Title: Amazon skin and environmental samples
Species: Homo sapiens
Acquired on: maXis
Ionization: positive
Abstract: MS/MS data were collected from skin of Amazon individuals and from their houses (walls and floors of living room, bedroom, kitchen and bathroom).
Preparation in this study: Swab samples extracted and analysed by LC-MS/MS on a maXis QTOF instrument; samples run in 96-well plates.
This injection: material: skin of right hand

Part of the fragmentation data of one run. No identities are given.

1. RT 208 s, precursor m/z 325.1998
137.061 10%
151.077 9%
163.116 17%
181.053 18%
207.145 10%
216.104 10%
221.136 10%
265.140 14%
285.277 21%
291.191 18%
301.078 15%
302.090 10%
307.159 15%
307.183 11%
309.205 15%
309.238 14%
323.178 16%
325.198 100%

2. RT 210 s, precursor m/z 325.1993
103.075 10%
125.101 11%
133.068 9%
137.060 9%
163.074 11%
167.073 8%
167.108 12%
181.050 39%
199.141 8%
205.121 7%
215.141 9%
221.156 7%
265.073 8%
301.074 35%
309.219 13%
313.090 8%
323.176 17%
325.197 100%

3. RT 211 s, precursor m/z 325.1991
107.083 9%
125.092 8%
137.059 15%
159.088 7%
163.075 11%
165.088 7%
181.053 27%
181.083 8%
195.090 7%
285.278 10%
291.193 7%
295.131 15%
301.076 16%
306.140 7%
309.228 10%
323.143 7%
323.186 10%
325.201 100%

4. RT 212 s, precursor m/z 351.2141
120.089 7%
132.123 8%
139.077 7%
159.122 11%
165.131 7%
177.054 7%
177.097 10%
202.086 7%
211.099 9%
235.094 17%
237.106 8%
273.180 9%
295.151 7%
309.115 12%
310.092 7%
335.219 8%
349.196 12%
351.215 100%

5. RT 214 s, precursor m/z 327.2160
93.073 68%
101.059 64%
107.084 64%
109.065 59%
109.103 64%
121.099 85%
125.097 96%
175.108 97%
189.130 59%
203.144 53%
209.157 60%
227.168 51%
291.171 60%
299.084 52%
308.167 53%
309.198 76%
309.226 54%
325.197 100%

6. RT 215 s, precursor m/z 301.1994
97.082 11%
98.975 10%
102.092 11%
113.069 14%
131.077 12%
137.063 15%
142.090 9%
155.110 15%
181.122 15%
188.088 11%
255.169 11%
258.197 23%
259.193 15%
265.140 12%
283.154 13%
283.177 15%
299.184 25%
301.200 100%

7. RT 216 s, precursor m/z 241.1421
82.027 29%
97.033 27%
98.959 30%
140.141 23%
143.059 31%
152.060 26%
153.059 24%
153.133 26%
154.120 39%
155.122 24%
159.082 24%
189.112 27%
205.125 24%
223.080 29%
223.154 24%
225.119 27%
229.112 41%
241.141 100%

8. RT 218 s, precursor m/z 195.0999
113.093 50%
121.100 42%
133.083 44%
135.016 79%
136.078 64%
138.087 50%
140.096 37%
144.042 47%
152.067 57%
155.036 41%
157.015 48%
166.093 60%
168.102 52%
173.048 58%
177.128 64%
179.068 51%
185.055 65%
195.101 100%

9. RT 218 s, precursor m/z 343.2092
123.079 35%
137.062 67%
137.094 34%
143.107 35%
155.050 30%
158.065 22%
176.085 24%
177.097 23%
178.125 33%
219.081 23%
233.153 24%
235.073 26%
237.153 22%
266.129 25%
291.189 35%
295.128 22%
341.261 30%
343.209 100%

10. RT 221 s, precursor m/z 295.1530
131.052 18%
149.130 19%
151.097 19%
163.078 20%
171.119 26%
173.043 19%
190.092 17%
220.141 22%
237.144 24%
237.220 17%
265.115 17%
277.090 18%
277.153 30%
277.176 41%
279.129 20%
293.173 36%
293.210 26%
295.153 100%

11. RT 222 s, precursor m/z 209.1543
93.069 37%
95.045 31%
107.088 30%
109.066 31%
117.072 31%
125.097 30%
133.103 46%
135.120 57%
137.095 31%
139.119 34%
153.095 31%
161.052 35%
166.141 37%
169.091 29%
177.056 42%
191.143 57%
193.123 40%
209.151 100%

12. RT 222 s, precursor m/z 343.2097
99.044 22%
113.097 20%
125.097 30%
137.063 26%
137.099 18%
143.053 17%
155.106 38%
183.097 17%
207.097 30%
210.094 17%
213.164 18%
241.162 18%
256.110 20%
256.148 20%
283.158 22%
307.188 31%
326.204 19%
343.208 100%

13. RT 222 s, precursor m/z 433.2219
115.039 38%
131.051 36%
133.050 34%
133.066 40%
181.049 41%
203.070 44%
214.124 42%
219.101 37%
225.109 90%
253.184 36%
307.170 100%
308.175 45%
309.176 36%
379.248 45%
395.253 35%
397.226 38%
431.260 53%
433.216 94%

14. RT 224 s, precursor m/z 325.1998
93.070 16%
95.049 18%
111.077 16%
139.075 25%
155.068 22%
155.105 22%
199.096 15%
207.105 20%
251.158 18%
272.189 16%
285.276 27%
286.282 21%
290.181 16%
291.193 28%
305.228 18%
307.183 25%
323.192 20%
325.196 100%

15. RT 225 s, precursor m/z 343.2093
121.104 14%
137.063 15%
141.089 17%
155.111 30%
181.051 17%
196.136 11%
202.107 11%
218.122 12%
227.125 11%
229.124 11%
291.192 16%
299.690 11%
300.199 14%
307.190 13%
307.236 12%
326.196 11%
341.266 17%
343.210 100%

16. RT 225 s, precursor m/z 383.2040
109.064 32%
109.107 24%
112.126 23%
123.044 48%
127.110 44%
137.064 22%
145.113 24%
155.110 22%
161.048 23%
162.069 22%
200.087 25%
239.153 23%
257.106 22%
349.254 36%
349.259 38%
367.268 35%
381.189 32%
383.203 100%

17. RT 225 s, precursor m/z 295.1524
97.064 16%
113.063 16%
127.039 27%
145.102 17%
151.115 34%
154.062 16%
154.091 16%
155.109 25%
157.088 16%
170.122 16%
173.096 17%
225.066 16%
259.166 20%
261.187 19%
265.131 16%
277.173 21%
279.184 21%
295.152 100%

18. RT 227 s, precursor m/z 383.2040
123.042 56%
127.114 26%
133.087 33%
155.104 27%
163.113 23%
165.094 23%
203.110 31%
209.118 32%
209.150 31%
211.061 29%
227.106 24%
271.134 26%
349.253 81%
365.257 32%
367.263 27%
368.268 35%
381.187 81%
383.201 100%

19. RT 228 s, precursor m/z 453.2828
127.077 11%
165.088 13%
193.109 8%
215.132 8%
245.077 7%
300.061 8%
315.119 8%
325.121 9%
343.700 8%
417.252 8%
433.248 16%
434.260 14%
435.265 7%
436.277 9%
437.248 9%
437.310 11%
451.263 81%
453.280 100%

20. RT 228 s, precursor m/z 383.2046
83.064 20%
99.046 22%
123.043 44%
143.103 27%
155.104 25%
189.016 20%
232.110 19%
251.124 23%
256.161 19%
293.138 30%
327.160 17%
347.254 20%
350.221 18%
365.210 18%
365.254 22%
367.266 33%
381.192 64%
383.203 100%

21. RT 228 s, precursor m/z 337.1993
110.108 13%
127.114 34%
131.088 10%
133.104 12%
145.101 12%
169.050 11%
177.136 10%
178.119 10%
180.110 9%
189.074 10%
201.011 10%
231.016 10%
251.087 17%
252.095 9%
317.120 14%
322.156 10%
335.185 39%
337.199 100%

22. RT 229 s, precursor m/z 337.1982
123.117 12%
128.118 9%
131.090 11%
158.058 9%
163.076 9%
171.077 12%
187.081 8%
202.106 8%
219.097 9%
225.095 8%
229.128 12%
236.169 8%
291.164 8%
309.739 8%
315.243 8%
327.193 9%
335.184 12%
337.199 100%

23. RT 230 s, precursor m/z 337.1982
113.065 10%
115.076 8%
119.087 8%
120.085 9%
127.114 32%
129.093 11%
166.088 11%
190.122 8%
197.154 11%
205.161 10%
215.182 8%
245.114 8%
282.141 9%
293.101 9%
321.172 9%
321.832 9%
335.183 39%
337.199 100%

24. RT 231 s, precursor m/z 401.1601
137.094 39%
149.095 39%
167.069 48%
193.086 46%
217.086 100%
221.102 54%
225.107 41%
235.134 49%
239.066 41%
294.188 40%
315.090 40%
316.107 44%
330.220 49%
359.030 45%
383.151 95%
399.155 60%
399.308 85%
401.156 81%

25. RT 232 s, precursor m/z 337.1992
83.053 5%
107.046 5%
123.082 5%
125.096 8%
127.114 5%
137.061 6%
178.088 5%
181.090 5%
228.075 5%
251.095 5%
254.094 5%
292.214 6%
320.185 5%
320.720 5%
335.150 8%
335.182 19%
335.223 9%
337.198 100%

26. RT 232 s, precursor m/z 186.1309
81.072 29%
83.088 33%
85.045 37%
95.084 34%
99.060 34%
101.062 40%
102.095 46%
123.121 29%
128.101 30%
135.044 45%
145.105 64%
151.111 29%
154.062 41%
163.114 100%
168.110 35%
169.086 34%
169.117 36%
177.086 41%

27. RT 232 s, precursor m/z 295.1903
107.049 52%
109.101 52%
112.084 40%
119.087 44%
127.111 69%
133.067 60%
143.094 43%
149.131 41%
155.107 51%
181.034 41%
191.105 75%
209.136 42%
212.165 41%
219.131 41%
259.205 53%
270.016 45%
279.194 71%
295.194 100%

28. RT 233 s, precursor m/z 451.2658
107.091 7%
125.099 11%
139.115 6%
146.091 7%
155.098 9%
174.992 7%
177.113 10%
279.154 11%
309.167 10%
393.223 7%
405.214 9%
431.241 9%
433.249 8%
447.934 8%
449.209 18%
449.247 36%
449.753 9%
451.267 100%

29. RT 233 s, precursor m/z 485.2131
86.062 9%
109.105 12%
131.090 10%
141.089 10%
188.114 10%
192.148 9%
238.109 11%
251.120 16%
301.192 13%
311.155 11%
395.696 10%
398.136 9%
441.150 17%
442.156 12%
452.274 10%
459.187 10%
483.254 17%
485.212 100%

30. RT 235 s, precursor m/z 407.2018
107.052 27%
127.074 20%
156.142 23%
173.062 20%
175.103 21%
209.117 22%
223.107 20%
251.122 47%
269.144 22%
276.165 21%
277.184 24%
317.184 20%
323.170 20%
387.188 20%
391.245 23%
405.223 52%
405.266 21%
407.205 100%
